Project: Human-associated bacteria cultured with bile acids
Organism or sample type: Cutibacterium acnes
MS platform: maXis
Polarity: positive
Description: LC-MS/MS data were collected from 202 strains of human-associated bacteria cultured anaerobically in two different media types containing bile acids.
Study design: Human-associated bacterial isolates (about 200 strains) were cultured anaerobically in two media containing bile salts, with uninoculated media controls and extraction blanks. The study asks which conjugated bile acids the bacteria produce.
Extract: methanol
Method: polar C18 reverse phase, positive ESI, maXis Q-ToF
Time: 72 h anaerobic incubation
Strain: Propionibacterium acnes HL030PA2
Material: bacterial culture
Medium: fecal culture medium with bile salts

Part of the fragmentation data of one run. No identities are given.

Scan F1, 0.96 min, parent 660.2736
#m/z	abundance
246.1322	999
228.1232	265
97.0296	211
133.0493	125
378.1731	116
510.2195	109
247.1352	100
200.1283	80
264.1424	69
210.1070	61
396.1821	51
229.0686	50
379.1794	47
218.1396	45
144.0999	44
131.0583	44
600.9973	43
642.2545	40
211.0575	39
492.2318	38
115.0391	37
314.1737	36
217.0678	35
182.1228	35
346.1536	34
292.0946	34
222.1300	31
244.1284	30

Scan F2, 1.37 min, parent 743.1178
#m/z	abundance
622.0295	999
105.0691	251
558.0221	142
623.0320	122
122.0982	75
540.0162	73
666.1655	55
402.1884	54
381.1377	52
540.5351	50
456.0927	47
457.5434	45
539.6447	45
382.0005	42
674.9045	42
277.1214	41
448.6632	41
493.0997	41
130.0458	40
242.1049	39
483.4521	39
523.1043	39
640.1904	36
101.0233	35
152.0575	35
422.1861	34
101.0695	34
358.1313	34

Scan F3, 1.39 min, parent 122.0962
#m/z	abundance
105.0696	999
77.0383	554
79.0537	530
103.0543	459
105.0428	181
104.0578	175
95.0495	99
81.0320	94
78.0348	69
93.0350	52
80.0525	45
91.0539	40
81.9378	27
100.9469	25
103.0326	24

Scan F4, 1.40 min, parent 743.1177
#m/z	abundance
622.0289	999
105.0698	283
623.0258	201
122.0940	155
106.0701	72
510.5525	50
540.0090	47
687.5753	44
427.9456	43
227.9926	42
197.0987	41
561.6617	40
353.1635	39
417.1722	38
432.0347	36
467.2237	36
550.1837	36
706.5214	36
249.1550	35
365.2033	35
567.1609	35
461.2099	34
391.1515	32
610.2798	32
588.2613	31
699.8477	31
460.2213	30
490.1231	30

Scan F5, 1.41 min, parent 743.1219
#m/z	abundance
622.0281	999
105.0686	513
122.0962	461
540.0141	110
623.0302	88
541.0076	61
189.0966	58
391.1990	57
623.1701	56
364.1379	53
478.9937	48
268.9886	44
426.1537	41
152.0601	39
209.0903	38
363.0744	38
477.9784	38
245.1124	37
457.9941	37
419.1097	36
237.0785	35
357.2162	35
367.0843	35
473.1889	35
559.0316	35
621.1077	35
585.3734	33
106.0732	32

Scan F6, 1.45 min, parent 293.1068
#m/z	abundance
136.0759	999
84.0469	456
107.0502	383
202.0853	310
116.0734	219
209.0950	216
122.0589	211
217.0604	186
248.9702	173
293.1095	162
229.0856	159
137.0842	151
86.0975	149
86.0581	146
163.0801	146
129.0985	140
177.0106	140
157.0973	138
87.0974	135
146.0202	135
144.1206	132
173.0928	132
244.1639	130
172.0625	127
88.0372	119
146.0605	119
146.9945	116
91.0557	113

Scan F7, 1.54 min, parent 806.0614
#m/z	abundance
644.0119	999
185.0428	749
576.2733	173
400.1026	170
407.1665	154
477.7107	140
545.1431	137
200.0990	135
202.0804	132
728.6957	126
239.0205	121
440.9582	121
544.5491	121
431.2545	118
538.5888	115
622.0154	115
622.0648	115
204.0845	112
481.5782	112
554.5302	112
292.8958	110
482.9987	110
183.0753	107
472.9164	107
300.1768	104
405.9867	104
593.7757	102
305.1131	96

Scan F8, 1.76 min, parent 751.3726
#m/z	abundance
751.3707	999
469.2818	197
516.0859	144
499.0355	141
463.0450	131
568.1476	131
340.1395	129
185.0354	121
204.0668	121
283.1128	121
155.0788	119
661.9943	119
129.1010	111
301.1820	111
126.0793	108
452.2078	106
499.7354	106
618.7896	106
189.0827	103
451.1943	103
622.0298	103
226.0901	101
295.0987	101
378.1216	98
429.1593	96
270.1959	93
747.9481	93
353.1521	91

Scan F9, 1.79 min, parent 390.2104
#m/z	abundance
155.0818	999
127.0879	514
226.1152	362
84.0819	303
362.2021	244
255.1477	223
235.1177	208
239.1480	205
239.0857	198
208.1132	185
283.1361	170
115.0398	154
365.1839	149
213.0487	144
353.1599	141
363.4439	139
354.2451	136
269.0872	134
128.0902	131
223.1421	131
116.0692	128
252.1221	128
279.1639	128
374.7395	126
150.1058	123
130.0997	121
168.0639	121
314.6686	121

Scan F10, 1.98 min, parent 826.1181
#m/z	abundance
622.0294	999
188.0703	365
623.0307	151
205.0940	47
189.0690	44
503.0893	42
642.3731	39
146.0622	35
540.0071	32
816.3908	31
624.0317	31
280.1137	30
651.1547	29
627.6985	27
517.0223	26
415.9713	25
640.2366	25
201.0743	24
357.1662	23
451.5349	23
619.6488	23
823.2958	22
180.0632	20

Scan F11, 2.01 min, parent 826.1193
#m/z	abundance
622.0294	999
188.0702	376
623.0312	165
205.0981	125
189.0723	39
159.0903	28

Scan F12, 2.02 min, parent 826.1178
#m/z	abundance
622.0288	999
188.0695	399
623.0292	145
205.0979	138
189.0746	48
624.0344	43
280.1194	31
190.0665	20

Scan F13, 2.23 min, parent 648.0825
#m/z	abundance
648.0901	999
129.1036	559
189.0841	445
155.0845	433
414.1985	349
110.0701	346
127.0880	311
269.1621	282
644.9866	272
97.0284	255
541.2644	242
145.0506	240
101.0696	232
127.0468	232
85.0302	225
574.7694	225
455.2367	218
296.1249	215
214.1178	213
230.1148	205
325.1441	195
318.1652	193
572.2688	193
169.0983	190
328.1546	190
583.2825	190
540.9205	188
571.2618	188

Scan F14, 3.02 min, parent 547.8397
#m/z	abundance
376.2153	999
313.6923	325
254.1598	300
183.1433	287
376.7213	216
363.2179	196
231.1722	193
432.7714	178
136.0739	164
362.7152	164
328.1911	150
266.1431	137
326.2431	137
370.1912	137
477.1592	137
342.2413	132
86.0944	127
200.1282	127
507.0798	125
215.1496	123
387.2256	123
303.1820	118
431.8975	118
279.1724	116
381.1135	116
184.1345	114
532.2786	114
342.1801	112

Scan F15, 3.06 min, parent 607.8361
#m/z	abundance
230.1131	999
185.1594	208
213.1589	199
213.0853	165
337.2282	148
136.0746	128
365.2166	121
594.3221	121
371.2150	95
245.1223	92
252.1386	91
86.0958	85
528.2670	85
338.2294	79
217.1344	68
120.0824	66
595.3279	66
261.1226	64
303.0879	64
90.8635	63
195.0848	63
434.2849	58
576.0423	55
374.1732	54
243.1312	53
520.8560	52
196.9506	51
133.0571	51

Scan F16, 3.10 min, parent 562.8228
#m/z	abundance
171.1483	999
227.1027	701
344.1846	671
199.1057	578
455.2678	442
342.1804	428
472.2947	402
120.0839	324
229.1201	252
427.2765	241
555.3270	234
345.1848	232
228.1070	204
118.0863	188
247.1277	188
486.2657	185
318.1856	180
456.2762	172
245.1292	170
453.2108	156
199.1416	148
242.1521	142
248.1343	142
375.2408	140
473.3033	137
217.1368	134
286.1270	129
343.1845	125

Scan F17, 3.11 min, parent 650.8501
#m/z	abundance
230.1140	999
201.1237	276
300.1936	168
365.2148	158
594.3253	129
609.3430	105
337.2251	98
231.1186	98
213.0872	96
136.0762	77
610.3442	76
183.1505	70
399.2043	66
173.1297	65
463.2565	63
301.1908	59
595.3297	56
155.0810	38
338.2256	34
202.1241	30
212.1012	30
133.0613	29
86.0972	29
245.1327	26
261.1251	25
408.1912	25
397.2485	24
581.3424	24

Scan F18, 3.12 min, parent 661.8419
#m/z	abundance
201.1236	999
173.1279	916
300.1906	863
230.1156	519
616.3025	354
213.0861	213
136.0785	197
255.1762	196
301.1992	196
512.2461	150
86.0937	138
457.2029	138
235.1398	136
417.2557	121
375.7149	119
217.1340	117
422.2081	117
522.2579	112
582.8917	111
560.3147	109
245.1032	106
365.2279	106
213.1271	100
251.1030	100
263.1430	100
342.1936	100
463.2530	100
231.1155	94

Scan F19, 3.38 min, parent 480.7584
#m/z	abundance
136.0750	999
147.0425	478
181.0960	468
292.1264	466
86.0979	279
473.2637	228
258.0909	219
473.7409	211
107.0494	209
119.0499	202
183.1481	197
429.2198	180
419.2254	166
464.9785	166
338.1312	161
182.0789	151
276.1079	144
172.1254	139
272.0590	135
311.8335	135
393.1837	132
129.0644	130
138.0837	127
320.1658	127
401.9394	125
419.8881	125
448.7107	125
446.7270	122

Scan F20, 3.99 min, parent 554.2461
#m/z	abundance
554.2463	999
536.2355	104
518.2141	54
537.2585	22
552.1625	15
395.2640	13
420.6706	13
483.5790	12
221.9995	12
162.9246	11
538.2313	11
345.0854	11
407.1170	11
142.9850	10
352.1076	10
506.9459	9
142.9392	9
199.1446	9
303.1370	9
517.8638	9
423.8449	9
520.2247	9
531.1872	9
491.0436	8
484.2566	8
175.1166	8
236.1145	8
325.2061	7

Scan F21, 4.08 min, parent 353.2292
#m/z	abundance
353.2297	999
159.1180	128
222.0499	87
193.0739	82
300.9126	82
178.8851	79
351.2069	77
232.9363	75
196.0682	74
263.1177	74
221.0838	72
305.8693	72
335.9442	67
240.1085	66
270.1157	64
205.1908	61
214.1473	59
230.7863	58
246.1504	58
287.1124	58
99.0439	56
220.9034	56
106.0715	55
110.0595	53
138.9855	53
228.9700	53
333.1633	53
211.1508	51

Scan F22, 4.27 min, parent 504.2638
#m/z	abundance
504.2607	999
486.2515	320
259.1877	107
468.2501	95
460.2650	77
299.9370	68
502.3221	62
80.9477	61
288.9073	61
312.1621	58
344.8409	58
271.0795	54
328.8672	54
158.0936	51
324.9844	51
225.0385	49
371.2370	49
487.2599	49
434.8448	48
478.2680	48
354.9933	46
472.7087	42
443.9131	39
329.9264	37
443.1569	37
424.2591	36
469.2072	34

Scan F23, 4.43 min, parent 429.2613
#m/z	abundance
429.2635	999
246.9817	118
189.0107	111
222.1363	99
369.0502	95
271.1709	90
301.0751	90
169.0332	85
95.0432	83
290.8710	83
299.1775	83
337.1536	83
250.9373	81
342.9062	78
388.8899	76
133.0589	72
120.0825	62
162.9716	60
315.8723	58
393.9570	58
107.0844	48

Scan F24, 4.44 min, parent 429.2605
#m/z	abundance
429.2627	999
186.9205	155
342.8638	141
247.1153	133
183.1455	128
324.9671	123
255.9527	121
296.8819	121
270.9730	118
209.0634	104
253.8477	104
100.9468	101
193.1204	99
400.1790	99
121.0650	94
278.2245	91
283.1588	91
302.8913	91
354.2566	91
166.9369	84
423.1013	79
308.9848	74
286.9541	72
311.9467	72
178.8954	59
412.2882	59
410.2130	57
414.1723	54

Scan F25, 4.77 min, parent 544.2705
#m/z	abundance
544.2681	999
86.0620	50
391.0107	45
140.0690	43
324.8273	42
186.9112	41
214.9859	40
220.8977	38
90.9746	37
524.3295	34
238.9444	32
467.0157	32
481.7419	32
217.0726	30
394.8793	30
438.8278	30
250.9485	28
488.3562	28
467.5385	27
470.7910	27
538.0593	23
324.8925	22
401.0941	22
158.9579	20
542.2482	18

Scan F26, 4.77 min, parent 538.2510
#m/z	abundance
538.2509	999
520.2341	215
502.2276	124
362.1852	93
128.9527	81
426.8662	76
420.7774	74
521.2482	69
490.7802	64
520.9630	64
164.9193	62
274.1357	60
282.9594	60
422.2090	60
226.9593	59
469.3478	55
212.0945	53
308.8907	43
435.0798	41
465.2150	41
376.8239	40
394.8174	36

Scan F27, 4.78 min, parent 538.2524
#m/z	abundance
538.2475	999
520.2371	371
502.2389	245
503.2544	87
449.4988	78
363.1807	76
407.1603	73
174.0231	71
143.0814	69
188.9250	69
358.2189	69
427.2109	68
524.2289	68
287.1179	66
420.8091	66
136.0730	64
147.9987	64
445.2469	64
295.9574	62
336.2691	62
201.0177	59
478.2003	57
521.2585	57
366.9782	55
382.8220	52
405.2262	47
86.0972	43

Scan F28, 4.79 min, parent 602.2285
#m/z	abundance
544.2704	999
545.2697	388
578.2548	227
234.8755	134
518.9179	130
427.1874	127
382.8521	122
546.2793	122
467.0080	120
135.0008	117
140.0689	112
194.9292	95
282.8521	95
418.8759	93
370.8465	90
465.2586	90
200.9387	88
444.2318	88
394.8139	83
460.7901	81
522.1985	81
152.0631	73
375.2450	73
560.2271	68
402.8845	66
490.2979	66
392.1173	64
404.1691	64

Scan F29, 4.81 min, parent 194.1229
#m/z	abundance
135.0430	999
107.0486	821
136.0458	109
184.0867	62
109.9324	58
96.9941	54
137.0516	54
115.0079	52
179.0797	52
154.9704	47
170.9174	47
118.9204	40
130.8852	31
116.9837	30
137.1502	26

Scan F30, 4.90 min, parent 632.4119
#m/z	abundance
355.2638	999
356.2667	271
465.2538	248
373.2742	184
447.2409	136
431.2743	83
483.2652	75
466.2555	50
337.2525	41
374.2793	38
357.2687	36
410.2624	31
428.2617	30
448.2485	29
245.1525	28
484.2638	24
428.7736	21

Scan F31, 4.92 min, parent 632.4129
#m/z	abundance
355.2625	999
356.2673	305
431.2749	250
373.2722	204
447.2434	166
465.2501	162
466.2574	91
374.2774	82
432.2784	81
245.1546	40
483.2628	38
448.2472	32
429.2369	28
428.2801	28
419.2567	25
319.2372	24
420.7591	23

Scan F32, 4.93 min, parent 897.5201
#m/z	abundance
489.2372	999
490.2361	241
491.2315	240
453.2589	170
492.2368	89
454.2645	72
431.2757	54
80.9483	51
861.5359	42
373.2744	31
82.9448	31
432.2805	29
348.2033	26
183.1519	26
228.1428	23
855.5363	23
120.0770	22
806.3854	21
723.3206	20
858.3140	20

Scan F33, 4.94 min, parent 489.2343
#m/z	abundance
431.2752	999
465.2458	545
453.2639	408
447.2486	391
483.2664	215
80.9473	205
429.2292	165
432.2752	151
456.2499	142
448.2298	130
185.1411	118
337.2526	107
454.2736	96
149.0589	93
373.1856	88
433.2383	88
420.2396	74
420.7182	74
355.2613	70
356.2568	70
455.3475	70
159.1214	68
209.1293	65
457.7315	63
82.9430	62
333.9075	61
393.2185	61
466.2415	57

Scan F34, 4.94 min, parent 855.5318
#m/z	abundance
855.5294	999
465.2531	573
447.2436	244
453.2625	187
467.2573	108
448.2484	101
355.2660	99
653.8407	97
483.2601	85
466.2487	84
451.2400	74
639.6306	66
419.2259	63
469.2447	63
494.2952	60
391.2451	59
644.0107	57
484.2739	56
825.3646	55
294.6894	53
540.6378	53
691.8657	53
620.7134	51
281.1095	50
690.4125	50
482.2524	49
397.2020	48
563.8560	48

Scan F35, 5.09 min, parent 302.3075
#m/z	abundance
302.3037	999
284.2951	157
88.0741	127
241.0320	104
252.2108	101
266.0876	73
124.0246	71
86.0598	70
198.0480	68
258.2773	68
198.2237	66
283.3209	66
277.1075	64
244.9071	63
186.9191	59
285.3021	57
156.0771	56
288.9727	56
250.9089	50

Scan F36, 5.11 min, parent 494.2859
#m/z	abundance
494.2857	999
90.9768	158
492.5891	63
447.2488	55
188.9303	53
316.8640	52
86.0963	49
375.4221	48
486.9133	46
93.0712	45
258.9122	45
492.3210	45
423.7510	40
465.2503	38
378.1641	34
491.2282	34
260.9152	33
264.8689	32
275.9106	31
355.2634	31
474.2516	29
317.0095	28
258.8886	27
343.1618	22

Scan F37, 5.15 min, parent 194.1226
#m/z	abundance
135.0427	999
107.0496	610
149.1219	126
140.9538	110
116.9317	102
188.9670	98
108.0519	87
118.0669	73
105.0429	71
162.9132	53

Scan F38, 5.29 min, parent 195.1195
#m/z	abundance
135.0426	999
107.0485	687
77.0383	142
140.9480	129
91.0530	95
86.9455	92
108.0509	88
97.0509	82
164.9201	82
117.9394	71
188.9189	71
100.9364	69
137.0545	64

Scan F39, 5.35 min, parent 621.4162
#m/z	abundance
540.0082	999
477.9847	427
558.0162	381
455.9891	229
475.9958	193
393.9761	186
415.9722	186
413.9751	185
331.9529	165
351.9585	152
621.4162	138
353.9539	117
333.9418	112
394.9730	101
289.9437	91
416.9544	87
602.0182	83
559.0076	81
290.9282	77
540.9988	76
456.9958	70
125.9896	62
457.9781	60
329.9564	54
126.9906	49
354.9320	49
352.0264	47
542.0107	47

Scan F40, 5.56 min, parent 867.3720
#m/z	abundance
453.1667	999
454.1694	207
455.1641	103
437.1909	82
168.9336	49
526.2662	48
211.1010	44
226.9514	43
677.3162	43
228.0373	42
454.2829	42
275.1371	41
375.9739	39
242.8902	38
458.8519	37
746.8635	37
755.0019	37
381.1976	36
271.1089	34
492.7532	32
460.8729	31
532.0214	31
558.1387	31
639.1318	31
534.8182	30
128.9516	29
271.9963	29
454.9664	29

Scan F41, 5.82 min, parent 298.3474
#m/z	abundance
298.3480	999
186.2209	851
102.1274	115
187.9573	106
241.1037	102
84.9639	96
210.1840	96
172.9525	90
143.1023	83
229.0725	75
232.9352	73
260.8825	73
282.2762	73
132.9648	71
136.9928	67
125.9874	65
228.8599	65
173.0830	63
293.1915	44

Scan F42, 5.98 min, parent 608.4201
#m/z	abundance
357.2767	999
358.2851	545
449.2603	356
467.2694	335
431.2418	183
450.2567	161
412.2656	127
432.2517	95
135.1197	89
189.1623	79
403.2678	78
437.2540	71
468.2575	71
469.2808	69
339.2700	68
359.2875	65
247.1622	60
394.7665	59
322.2538	57
456.3051	56
181.1222	55
135.0812	51
453.2484	51
291.2348	50
109.0998	49
339.2411	49
203.1758	48
237.1857	48

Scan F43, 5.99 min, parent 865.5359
#m/z	abundance
473.2390	999
475.2411	391
474.2427	370
437.2631	183
80.9461	86
478.2992	76
415.2935	63
438.2495	46
435.2482	41
477.2384	41
665.3326	40
476.2314	38
82.9419	37
830.5582	33
449.2433	32
843.5054	32
149.1355	31
471.2232	30
752.9910	30
340.2596	27
861.5031	27
453.2494	26
493.3049	26
786.0982	26
743.3557	25
744.1020	25
782.4771	25
436.2516	25

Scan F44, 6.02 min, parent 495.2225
#m/z	abundance
437.2665	999
419.2634	129
438.2746	126
184.0712	87
215.1868	80
437.3139	73
240.1356	70
468.2690	68
162.0053	65
263.1281	65
437.1956	65
454.2170	65
450.1845	64
291.1264	59
431.2297	59
264.9353	52
393.2444	52
413.2489	51
108.0550	50
495.2232	48
167.1065	44
415.2780	44
442.2691	44
358.2933	41
385.0015	39
478.2986	36
339.1129	35
396.2950	35

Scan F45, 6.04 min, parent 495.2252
#m/z	abundance
437.2610	999
438.2690	167
495.2255	110
464.3701	99
160.0594	90
423.2367	78
101.0338	76
147.0127	71
250.8142	71
416.2864	71
241.9370	67
380.2535	62
205.0496	59
449.2476	59
186.9794	57
236.8876	57
439.2639	55
163.0311	53
467.2460	50
90.9757	46
322.9644	44
493.2224	44
437.1563	43

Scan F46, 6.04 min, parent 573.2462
#m/z	abundance
437.2635	999
438.2625	219
415.2811	130
343.0063	103
214.1556	101
406.0858	97
505.2484	95
352.8420	91
268.1216	87
89.0607	81
511.1535	81
516.2151	81
384.6978	79
310.9724	77
530.1944	77
371.1612	74
419.2520	72
461.2277	72
211.1164	68
435.2462	66
528.2027	62
317.2061	60
326.0901	60
506.2529	60
243.2084	56
431.2455	56
420.1665	54
396.2024	52

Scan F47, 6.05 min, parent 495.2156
#m/z	abundance
437.2679	999
438.2669	325
395.2387	175
107.9644	143
431.2476	143
425.1760	133
437.1893	121
440.7558	111
140.0665	106
413.2097	106
380.2615	91
451.1363	89
409.1059	84
293.2352	79
411.1899	79
449.2507	74
380.0884	64
415.2755	59
418.1736	54
435.1120	52

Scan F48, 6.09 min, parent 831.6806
#m/z	abundance
184.0707	999
86.0962	126
437.2659	103
128.9607	74
671.0505	73
420.8955	69
746.8517	68
185.0818	62
439.2652	62
480.2421	62
382.8928	61
518.9024	61
226.9586	60
519.8514	58
541.0541	58
438.3113	57
688.7694	57
278.9986	53
594.1784	53
125.0020	51
344.0378	50
430.8790	50
667.7404	50
210.0536	49
98.9837	47
241.1975	46
410.7221	46
651.5773	46

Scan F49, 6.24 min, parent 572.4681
#m/z	abundance
572.4734	999
438.2674	161
200.9569	107
570.4515	98
164.9282	82
437.2834	82
254.9038	80
322.8840	80
233.2253	79
438.1946	79
128.9516	75
382.0901	73
107.9660	71
328.8977	66
184.8839	64
158.9628	61
275.1245	61
459.2375	61
383.2046	59
135.9671	55
226.9481	55
302.8466	55
346.7845	55
368.8785	55
551.4769	54
432.8714	50
439.2036	48
569.3358	48

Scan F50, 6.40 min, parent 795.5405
#m/z	abundance
795.5462	999
184.0721	223
224.1472	103
262.8762	103
339.3620	84
256.2043	79
652.5783	67
90.9697	65
226.9484	65
600.9715	64
218.9858	62
659.0249	62
264.9267	61
481.2787	61
576.5811	59
741.5239	59
312.1864	58
589.2388	56
591.5775	54
672.7726	54
138.0511	53
425.7640	51
430.9121	50
614.5947	50
200.9510	48
626.7974	47
353.9169	45
753.5992	45

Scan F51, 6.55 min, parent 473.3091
#m/z	abundance
473.3082	999
200.9515	250
184.8852	183
415.3013	174
199.1364	125
91.0539	118
227.2023	118
218.9163	116
301.1437	95
192.9165	80
254.1930	80
196.9175	77
301.1124	73
379.3165	73
417.3742	71
278.2532	69
469.3660	65
377.1812	60
408.2917	60
416.3010	50
325.2068	47
339.1829	43
